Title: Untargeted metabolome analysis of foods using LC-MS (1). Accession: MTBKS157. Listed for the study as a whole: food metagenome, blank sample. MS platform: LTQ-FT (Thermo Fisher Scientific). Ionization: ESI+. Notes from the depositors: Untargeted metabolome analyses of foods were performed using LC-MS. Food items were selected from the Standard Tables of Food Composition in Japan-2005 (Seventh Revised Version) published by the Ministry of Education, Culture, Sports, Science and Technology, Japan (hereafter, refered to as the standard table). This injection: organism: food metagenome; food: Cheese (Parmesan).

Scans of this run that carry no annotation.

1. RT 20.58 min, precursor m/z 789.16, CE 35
464.22 / 0.07
544.41 / 0.04
562.36 / 0.10
642.34 / 0.12
673.51 / 0.03
687.23 / 0.03
691.48 / 1.00
753.30 / 0.03
771.24 / 0.05

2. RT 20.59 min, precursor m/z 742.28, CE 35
318.43 / 0.06
471.28 / 0.02
521.25 / 1.00
539.45 / 0.03
652.04 / 0.05
706.04 / 0.04
712.21 / 0.03
717.62 / 0.03
724.35 / 0.33

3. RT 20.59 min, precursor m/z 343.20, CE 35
212.12 / 1.00
214.01 / 0.03
239.46 / 0.12
269.44 / 0.03
297.21 / 0.15
298.25 / 0.06
305.14 / 0.12

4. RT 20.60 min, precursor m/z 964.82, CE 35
283.11 / 0.07
647.01 / 0.21
687.43 / 1.00
793.04 / 0.08
796.26 / 0.08
849.15 / 0.07

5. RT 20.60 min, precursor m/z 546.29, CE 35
197.06 / 0.06
225.06 / 0.03
227.67 / 0.04
241.17 / 0.12
269.09 / 0.17
286.13 / 0.07
371.40 / 0.06
381.30 / 0.04
382.29 / 0.11
399.27 / 0.19
417.43 / 0.30
418.42 / 0.03
487.12 / 0.07
500.36 / 0.04
511.47 / 0.10
528.39 / 0.17
529.44 / 1.00
530.34 / 0.10

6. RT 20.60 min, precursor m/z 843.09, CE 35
694.30 / 1.00

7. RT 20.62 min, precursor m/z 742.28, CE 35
257.40 / 0.02
276.06 / 0.03
336.23 / 0.07
353.24 / 0.11
430.84 / 0.14
521.17 / 1.00
539.09 / 0.50
594.98 / 0.03
610.98 / 0.12
642.18 / 0.08
706.45 / 0.02
723.97 / 0.76
724.67 / 0.15

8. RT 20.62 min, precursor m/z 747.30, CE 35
230.30 / 0.03
255.76 / 0.03
274.25 / 0.11
276.09 / 0.06
291.97 / 0.19
292.60 / 0.05
438.33 / 0.09
453.75 / 0.19
456.11 / 0.04
523.18 / 0.07
618.49 / 0.04
627.67 / 0.08
645.44 / 0.03
701.53 / 0.05
711.07 / 0.04
729.23 / 1.00
738.48 / 0.03
747.47 / 0.05

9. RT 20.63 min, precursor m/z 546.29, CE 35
209.35 / 0.05
241.19 / 0.05
242.40 / 0.02
269.19 / 0.15
286.21 / 0.06
340.11 / 0.04
354.41 / 0.03
371.22 / 0.09
381.32 / 0.04
382.34 / 0.10
399.35 / 0.23
400.38 / 0.04
417.40 / 0.26
418.37 / 0.05
511.30 / 0.03
528.37 / 0.13
529.42 / 1.00
530.41 / 0.13

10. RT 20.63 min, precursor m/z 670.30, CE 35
317.00 / 0.35
515.22 / 0.31
538.11 / 0.43
539.09 / 0.80
552.05 / 0.17
563.95 / 0.73
572.55 / 1.00
576.38 / 0.40
579.99 / 0.37
634.27 / 0.48
652.51 / 0.14

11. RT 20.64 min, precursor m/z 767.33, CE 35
442.37 / 0.29
540.22 / 0.12
620.30 / 0.02
669.47 / 1.00
749.40 / 0.03

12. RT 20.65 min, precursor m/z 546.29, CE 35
224.70 / 0.03
241.22 / 0.07
268.96 / 0.14
286.18 / 0.07
343.26 / 0.03
354.38 / 0.04
371.35 / 0.21
382.24 / 0.17
390.45 / 0.03
399.31 / 0.21
400.43 / 0.04
417.37 / 0.26
477.54 / 0.06
511.28 / 0.05
512.38 / 0.04
528.47 / 0.27
529.39 / 1.00
530.32 / 0.08

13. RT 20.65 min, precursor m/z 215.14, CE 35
69.93 / 1.00
116.12 / 0.08
130.08 / 0.04
169.13 / 0.64
197.08 / 0.19
198.12 / 0.03

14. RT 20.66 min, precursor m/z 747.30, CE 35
274.26 / 0.06
276.28 / 0.18
292.17 / 0.09
358.06 / 0.06
420.09 / 0.31
438.19 / 0.53
450.69 / 0.24
454.14 / 0.08
456.56 / 0.08
522.68 / 0.53
598.41 / 0.12
615.30 / 0.11
618.26 / 0.25
663.35 / 0.08
688.62 / 0.11
701.21 / 0.15
729.17 / 1.00
737.95 / 0.15

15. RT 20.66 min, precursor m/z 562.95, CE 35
250.96 / 0.03
340.24 / 0.16
341.28 / 0.20
351.31 / 0.09
352.29 / 0.05
359.17 / 0.03
394.25 / 0.03
414.48 / 0.03
459.99 / 0.06
461.32 / 0.10
471.56 / 0.10
472.35 / 0.09
473.36 / 0.05
489.42 / 0.03
490.36 / 0.09
527.41 / 0.03
544.23 / 1.00
545.29 / 0.10

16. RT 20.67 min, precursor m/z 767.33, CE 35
373.41 / 0.05
393.14 / 0.03
442.29 / 0.27
522.38 / 0.04
540.29 / 0.16
669.49 / 1.00
767.59 / 0.02

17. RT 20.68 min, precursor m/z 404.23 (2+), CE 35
231.19 / 0.12
244.17 / 0.93
245.21 / 0.11
266.22 / 0.12
331.49 / 0.11
377.37 / 0.09
386.77 / 0.19
394.38 / 0.23
395.69 / 0.57
396.34 / 0.07
542.36 / 0.14
546.38 / 0.15
547.43 / 0.37
548.44 / 0.08
564.44 / 1.00
565.55 / 0.29
661.36 / 0.13
679.54 / 0.09

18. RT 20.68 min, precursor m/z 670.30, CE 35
174.54 / 0.08
225.93 / 0.13
474.11 / 0.11
504.45 / 0.16
524.58 / 0.57
539.00 / 0.58
577.35 / 0.50
595.89 / 0.18
616.54 / 0.16
631.66 / 0.33
646.80 / 0.21
652.81 / 1.00
660.75 / 0.19

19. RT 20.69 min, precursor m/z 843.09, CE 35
583.26 / 0.20
616.53 / 0.67
678.36 / 0.65
712.08 / 0.34
825.00 / 1.00

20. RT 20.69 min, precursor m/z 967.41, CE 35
382.36 / 0.30
477.59 / 0.14
488.85 / 0.16
578.20 / 0.23
609.58 / 1.00
669.46 / 0.21
730.53 / 0.30
746.93 / 0.14
851.69 / 0.32
948.75 / 0.86
950.08 / 0.47

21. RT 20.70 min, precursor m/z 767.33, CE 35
373.31 / 0.03
393.22 / 0.03
442.16 / 0.22
522.35 / 0.02
540.32 / 0.16
669.41 / 1.00

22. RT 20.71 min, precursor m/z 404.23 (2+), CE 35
231.10 / 0.10
244.11 / 1.00
245.07 / 0.07
266.11 / 0.13
331.37 / 0.12
376.22 / 0.10
377.11 / 0.10
386.59 / 0.15
394.36 / 0.13
395.68 / 0.53
396.43 / 0.10
542.33 / 0.17
546.30 / 0.13
547.35 / 0.35
548.31 / 0.08
564.38 / 0.89
565.37 / 0.27
661.52 / 0.18

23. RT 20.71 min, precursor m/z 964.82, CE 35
702.03 / 0.32
735.84 / 0.57
740.90 / 0.23
781.36 / 0.93
940.70 / 0.26
947.62 / 1.00

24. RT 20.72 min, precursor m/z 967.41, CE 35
507.14 / 0.77
563.65 / 0.50
583.04 / 0.44
687.86 / 0.40
949.63 / 1.00

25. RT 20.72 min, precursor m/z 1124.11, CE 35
992.28 / 0.61
1099.20 / 1.00
1123.75 / 0.36

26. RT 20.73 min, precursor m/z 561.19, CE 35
250.34 / 0.04
332.05 / 0.02
340.19 / 0.60
351.36 / 0.03
358.31 / 0.05
405.23 / 0.02
453.01 / 0.03
460.26 / 0.30
471.35 / 0.30
489.35 / 0.25
543.30 / 1.00
544.30 / 0.03

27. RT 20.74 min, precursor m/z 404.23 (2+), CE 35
231.08 / 0.10
244.15 / 0.83
245.21 / 0.07
266.27 / 0.17
377.41 / 0.08
386.67 / 0.13
394.29 / 0.20
395.60 / 0.57
396.34 / 0.15
542.35 / 0.10
546.53 / 0.16
547.31 / 0.35
548.45 / 0.10
564.41 / 1.00
565.47 / 0.19
661.45 / 0.12
662.58 / 0.08
679.28 / 0.07

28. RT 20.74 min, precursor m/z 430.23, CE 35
203.14 / 1.00
315.08 / 0.02
317.26 / 0.03
376.41 / 0.03
395.24 / 0.04
412.24 / 0.20
413.35 / 0.04

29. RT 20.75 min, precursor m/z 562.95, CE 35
245.19 / 0.03
340.27 / 0.33
341.29 / 0.19
345.27 / 0.04
350.42 / 0.05
390.32 / 0.03
431.28 / 0.07
447.31 / 0.05
452.97 / 0.06
454.22 / 0.06
461.31 / 0.18
472.30 / 0.40
484.52 / 0.05
490.53 / 0.24
491.24 / 0.04
502.39 / 0.10
544.39 / 1.00
545.39 / 0.13

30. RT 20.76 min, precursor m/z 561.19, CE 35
268.13 / 0.03
340.23 / 0.58
351.08 / 0.02
358.15 / 0.09
369.33 / 0.02
453.13 / 0.04
460.20 / 0.17
471.31 / 0.45
489.39 / 0.18
501.44 / 0.04
543.32 / 1.00
544.23 / 0.11

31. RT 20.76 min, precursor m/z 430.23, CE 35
203.08 / 1.00
228.17 / 0.04
317.09 / 0.03
325.17 / 0.09
412.34 / 0.27
413.17 / 0.07

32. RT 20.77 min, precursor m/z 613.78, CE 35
462.17 / 1.00
482.22 / 0.51
483.68 / 0.40
497.88 / 0.44
534.44 / 0.41
569.34 / 0.16
577.94 / 0.29
595.73 / 0.49

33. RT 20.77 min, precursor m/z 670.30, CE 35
330.71 / 0.27
339.67 / 0.42
340.28 / 0.19
372.15 / 0.16
508.31 / 0.10
538.53 / 1.00
539.28 / 0.29
542.41 / 0.18
564.06 / 0.72
638.90 / 0.07
639.63 / 0.27
651.19 / 0.48
652.20 / 0.32
654.49 / 0.20

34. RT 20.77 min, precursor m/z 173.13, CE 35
58.70 / 0.04
78.86 / 0.05
86.20 / 0.10
86.97 / 0.03
99.05 / 0.03
108.78 / 0.03
116.03 / 0.19
116.79 / 0.06
127.03 / 0.27
130.92 / 0.05
131.90 / 1.00
142.90 / 0.09
149.87 / 0.09
152.28 / 0.04
154.94 / 0.28
156.16 / 0.04
163.93 / 0.05
167.53 / 0.07

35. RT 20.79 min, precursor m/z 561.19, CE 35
340.09 / 0.44
350.24 / 0.02
358.04 / 0.04
453.19 / 0.05
460.29 / 0.15
471.24 / 0.22
489.23 / 0.14
501.32 / 0.03
543.24 / 1.00
544.26 / 0.07

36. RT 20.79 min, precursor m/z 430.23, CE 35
203.08 / 1.00
228.02 / 0.07
299.14 / 0.05
325.10 / 0.04
371.44 / 0.02
389.26 / 0.02
393.81 / 0.02
412.22 / 0.23
413.12 / 0.06
421.17 / 0.02

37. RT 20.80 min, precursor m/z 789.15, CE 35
311.08 / 0.03
366.19 / 0.03
405.61 / 0.04
410.37 / 0.03
464.33 / 0.10
498.09 / 0.04
544.45 / 0.13
555.27 / 0.04
562.45 / 0.15
629.52 / 0.09
642.44 / 0.05
657.43 / 0.09
691.50 / 1.00
698.92 / 0.03
709.61 / 0.04
721.08 / 0.03
731.55 / 0.07
753.20 / 0.06

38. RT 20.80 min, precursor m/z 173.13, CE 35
70.10 / 0.04
83.84 / 0.07
114.85 / 0.04
127.04 / 0.11
129.90 / 0.08
131.93 / 1.00
145.04 / 0.09
154.93 / 0.75
156.03 / 0.39

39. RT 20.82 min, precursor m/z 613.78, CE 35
462.02 / 0.37
483.83 / 0.71
534.37 / 0.45
549.13 / 1.00

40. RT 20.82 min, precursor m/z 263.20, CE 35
132.01 / 0.50
150.16 / 0.20
166.17 / 0.11
172.86 / 0.24
175.11 / 0.07
187.05 / 0.09
199.09 / 0.30
200.28 / 0.10
204.21 / 0.07
217.00 / 0.56
219.08 / 0.13
220.01 / 0.11
222.00 / 0.90
227.10 / 0.09
234.87 / 0.08
235.81 / 0.09
245.09 / 1.00
246.04 / 0.09

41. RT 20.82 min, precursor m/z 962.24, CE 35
388.73 / 0.17
674.43 / 0.23
702.34 / 1.00

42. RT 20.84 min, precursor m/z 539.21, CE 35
168.16 / 0.02
227.91 / 0.09
317.49 / 0.07
318.24 / 0.42
335.52 / 0.17
336.15 / 0.04
412.90 / 0.08
431.15 / 0.05
520.58 / 0.17
521.28 / 1.00

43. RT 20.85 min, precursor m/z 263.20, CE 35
84.79 / 0.07
85.99 / 0.12
115.87 / 0.06
132.22 / 0.21
149.02 / 0.07
160.17 / 0.09
172.94 / 0.10
181.09 / 0.09
197.08 / 0.06
202.95 / 0.07
217.02 / 0.20
219.93 / 0.08
222.10 / 1.00
233.15 / 0.07
234.56 / 0.17
245.05 / 0.49
245.94 / 0.17
254.13 / 0.07

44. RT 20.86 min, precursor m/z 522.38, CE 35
210.41 / 0.13
211.10 / 0.11
227.77 / 0.16
229.09 / 0.20
252.20 / 0.35
260.39 / 0.44
296.87 / 0.47
309.17 / 0.27
319.58 / 0.15
320.28 / 0.31
372.41 / 0.17
381.99 / 0.12
391.04 / 1.00
474.08 / 0.11
476.72 / 0.21
486.25 / 0.70
492.54 / 0.55
504.30 / 0.18

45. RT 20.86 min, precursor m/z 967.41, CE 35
593.14 / 0.49
799.92 / 1.00
893.99 / 0.82
894.70 / 0.38
921.04 / 0.90
948.40 / 0.26
949.40 / 0.22

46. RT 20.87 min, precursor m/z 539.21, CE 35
204.01 / 0.03
210.12 / 0.05
228.06 / 0.04
318.19 / 0.49
335.99 / 0.08
431.06 / 0.07
503.14 / 0.03
521.09 / 1.00

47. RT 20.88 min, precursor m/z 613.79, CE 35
234.16 / 0.17
314.21 / 0.15
335.12 / 0.32
415.26 / 0.52
423.19 / 0.34
425.20 / 0.17
442.97 / 0.25
468.23 / 0.46
482.30 / 0.49
483.29 / 0.23
484.13 / 0.30
505.69 / 0.81
509.50 / 0.21
539.91 / 0.21
547.24 / 1.00
577.15 / 0.67
578.45 / 0.46
595.47 / 0.73

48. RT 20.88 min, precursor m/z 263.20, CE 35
85.03 / 0.13
85.71 / 0.06
132.07 / 0.75
144.85 / 0.10
146.14 / 0.11
155.73 / 0.07
191.24 / 0.10
199.14 / 0.14
201.16 / 0.10
217.20 / 0.11
221.94 / 1.00
229.35 / 0.07
235.22 / 0.24
241.02 / 0.11
245.06 / 0.86
246.27 / 0.27
254.98 / 0.12
262.98 / 0.14

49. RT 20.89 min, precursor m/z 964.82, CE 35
407.99 / 0.80
641.90 / 0.86
722.40 / 0.53
813.68 / 0.72
873.97 / 1.00

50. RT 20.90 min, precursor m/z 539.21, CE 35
203.99 / 0.04
318.10 / 0.43
335.94 / 0.04
431.12 / 0.04
521.10 / 1.00

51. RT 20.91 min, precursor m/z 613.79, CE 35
231.98 / 0.61
261.64 / 0.61
280.24 / 0.23
396.24 / 0.56
444.60 / 0.33
447.29 / 1.00
467.23 / 0.47
496.17 / 1.00
497.28 / 0.57
524.98 / 0.41
539.22 / 0.37
542.39 / 0.52
555.27 / 0.43
567.33 / 0.44
568.63 / 0.23
577.20 / 0.46
596.21 / 1.00
597.40 / 0.86

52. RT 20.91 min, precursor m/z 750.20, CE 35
412.01 / 0.37
547.35 / 0.23
712.12 / 0.22
714.27 / 1.00

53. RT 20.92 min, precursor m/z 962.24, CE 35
663.04 / 0.35
758.11 / 0.23
816.55 / 0.46
846.38 / 0.25
944.35 / 1.00

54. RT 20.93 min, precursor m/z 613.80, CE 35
275.45 / 0.14
293.06 / 0.15
440.10 / 0.14
444.31 / 0.28
462.32 / 0.43
467.32 / 0.73
473.49 / 0.18
478.37 / 0.17
480.29 / 0.20
481.99 / 0.45
484.02 / 0.61
495.11 / 0.62
552.47 / 0.20
568.81 / 0.15
577.10 / 1.00
577.95 / 0.41
595.15 / 0.45
595.95 / 0.45

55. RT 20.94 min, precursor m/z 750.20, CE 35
651.04 / 1.00
652.30 / 0.32
688.92 / 0.66
714.32 / 0.72
715.68 / 0.48
749.89 / 0.68

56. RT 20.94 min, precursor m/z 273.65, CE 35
130.03 / 0.08
147.96 / 0.25
214.96 / 0.02
227.16 / 0.04
229.19 / 0.03
250.66 / 0.09
254.99 / 0.04
255.61 / 0.03
256.25 / 0.03
261.21 / 0.15
264.60 / 1.00
266.86 / 0.02
268.14 / 0.04

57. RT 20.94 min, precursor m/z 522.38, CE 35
148.93 / 0.05
167.79 / 0.11
204.03 / 0.12
211.03 / 0.18
244.32 / 0.09
279.31 / 0.07
346.84 / 0.15
353.04 / 0.07
375.26 / 0.12
381.40 / 0.10
391.06 / 1.00
431.76 / 0.05
479.32 / 0.07
484.03 / 0.13
502.78 / 0.24
505.36 / 0.38
506.32 / 0.12

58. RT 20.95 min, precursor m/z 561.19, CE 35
268.01 / 0.03
340.13 / 0.29
341.20 / 0.05
351.22 / 0.03
358.12 / 0.06
453.25 / 0.06
460.37 / 0.13
461.28 / 0.04
471.29 / 0.21
472.28 / 0.06
489.35 / 0.20
490.48 / 0.05
543.27 / 1.00
544.26 / 0.36

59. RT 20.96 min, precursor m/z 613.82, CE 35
292.30 / 0.30
305.80 / 0.73
401.06 / 0.54
462.57 / 0.34
596.34 / 1.00

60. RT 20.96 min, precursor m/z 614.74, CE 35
275.13 / 0.20
378.53 / 0.26
393.03 / 0.44
402.16 / 0.28
483.17 / 0.57
494.25 / 0.73
533.96 / 0.67
547.06 / 1.00
549.63 / 0.62
556.02 / 0.52
568.23 / 0.55
577.62 / 0.42

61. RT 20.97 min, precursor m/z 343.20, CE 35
129.08 / 0.07
209.11 / 0.05
209.84 / 0.07
212.02 / 1.00
226.85 / 0.20
227.47 / 0.14
231.05 / 0.15
246.15 / 0.05
253.29 / 0.17
271.24 / 0.14
297.41 / 0.11
299.02 / 0.11
307.27 / 0.05
324.96 / 0.28

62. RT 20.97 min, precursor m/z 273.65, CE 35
129.91 / 0.09
147.91 / 0.24
227.01 / 0.03
228.31 / 0.03
229.19 / 0.11
230.13 / 0.03
243.34 / 0.02
255.12 / 0.04
261.17 / 0.12
264.59 / 1.00
265.33 / 0.05
266.17 / 0.04
268.57 / 0.08

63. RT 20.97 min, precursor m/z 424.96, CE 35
129.02 / 0.18
130.23 / 0.40
147.18 / 1.00
148.03 / 0.44
166.80 / 0.20
205.22 / 0.30
214.28 / 0.21
231.37 / 0.29
249.25 / 0.47
295.14 / 0.28
307.08 / 0.50
365.25 / 0.30
367.95 / 0.28
381.40 / 0.19
382.20 / 0.31
406.43 / 0.53
407.30 / 0.57
417.02 / 0.56

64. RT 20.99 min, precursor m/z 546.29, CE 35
241.22 / 0.10
242.20 / 0.03
252.18 / 0.02
269.17 / 0.08
286.04 / 0.08
287.20 / 0.02
340.31 / 0.02
371.40 / 0.15
382.17 / 0.10
399.41 / 0.22
400.32 / 0.08
417.37 / 0.11
487.34 / 0.06
511.37 / 0.07
528.42 / 0.18
529.35 / 1.00
530.55 / 0.08

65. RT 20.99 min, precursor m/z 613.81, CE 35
295.67 / 0.37
382.35 / 0.15
402.96 / 0.33
458.59 / 0.11
462.26 / 0.53
473.33 / 0.37
475.78 / 0.31
482.01 / 0.18
484.79 / 0.19
501.23 / 0.11
550.40 / 0.43
567.68 / 0.35
568.95 / 1.00
577.15 / 0.21
578.03 / 0.19
579.54 / 0.11
595.31 / 0.22
596.94 / 0.25

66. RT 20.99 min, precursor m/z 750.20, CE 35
261.25 / 0.41
403.63 / 0.34
443.06 / 0.12
542.37 / 0.25
545.11 / 0.32
547.33 / 0.56
561.91 / 0.25
569.32 / 0.30
584.66 / 0.80
633.66 / 0.36
634.58 / 0.15
645.65 / 0.27
669.23 / 1.00
685.20 / 0.12
691.92 / 0.31
712.29 / 0.23
714.31 / 0.11
731.18 / 0.32

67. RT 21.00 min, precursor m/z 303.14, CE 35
109.93 / 0.08
137.95 / 0.06
156.07 / 0.04
257.17 / 0.05
285.24 / 1.00

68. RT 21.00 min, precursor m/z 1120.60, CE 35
922.32 / 1.00
1078.55 / 0.64

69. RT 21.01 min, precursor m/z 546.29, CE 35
227.17 / 0.03
241.22 / 0.07
269.10 / 0.08
286.15 / 0.13
371.29 / 0.11
372.25 / 0.03
381.35 / 0.02
382.36 / 0.04
390.30 / 0.02
399.30 / 0.23
400.28 / 0.11
417.41 / 0.28
487.44 / 0.06
504.23 / 0.05
511.45 / 0.02
528.35 / 0.26
529.33 / 1.00
530.47 / 0.04

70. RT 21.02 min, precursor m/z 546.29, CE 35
226.96 / 0.03
241.24 / 0.07
269.10 / 0.14
286.15 / 0.11
287.31 / 0.04
371.33 / 0.11
372.27 / 0.03
381.46 / 0.08
382.22 / 0.14
383.34 / 0.03
399.30 / 0.22
400.42 / 0.12
417.21 / 0.23
418.36 / 0.05
511.45 / 0.05
528.33 / 0.19
529.39 / 1.00
530.36 / 0.29

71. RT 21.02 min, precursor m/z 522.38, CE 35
254.18 / 0.27
286.21 / 0.10
319.22 / 0.19
372.55 / 0.10
390.14 / 0.20
391.00 / 1.00
393.95 / 0.10
405.12 / 0.12
414.12 / 0.20
419.26 / 0.18
436.47 / 0.22
443.40 / 0.10
444.11 / 0.09
463.93 / 0.15
474.02 / 0.34
476.19 / 0.10
478.07 / 0.57
505.05 / 0.18

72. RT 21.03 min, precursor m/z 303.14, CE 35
110.02 / 0.04
137.88 / 0.05
156.12 / 0.04
257.28 / 0.07
261.94 / 0.02
285.16 / 1.00

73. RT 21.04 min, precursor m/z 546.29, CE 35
227.09 / 0.02
241.18 / 0.07
269.08 / 0.18
286.14 / 0.15
371.34 / 0.17
381.32 / 0.06
382.24 / 0.15
399.38 / 0.33
400.29 / 0.05
417.31 / 0.29
487.45 / 0.03
511.33 / 0.07
528.42 / 0.17
529.39 / 1.00
530.43 / 0.06

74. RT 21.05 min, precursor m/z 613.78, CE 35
338.17 / 0.53
411.36 / 0.32
430.91 / 0.29
459.39 / 0.19
462.02 / 0.18
483.33 / 0.29
488.04 / 0.64
497.68 / 0.45
498.51 / 0.10
526.58 / 1.00
578.19 / 0.20
595.15 / 0.36
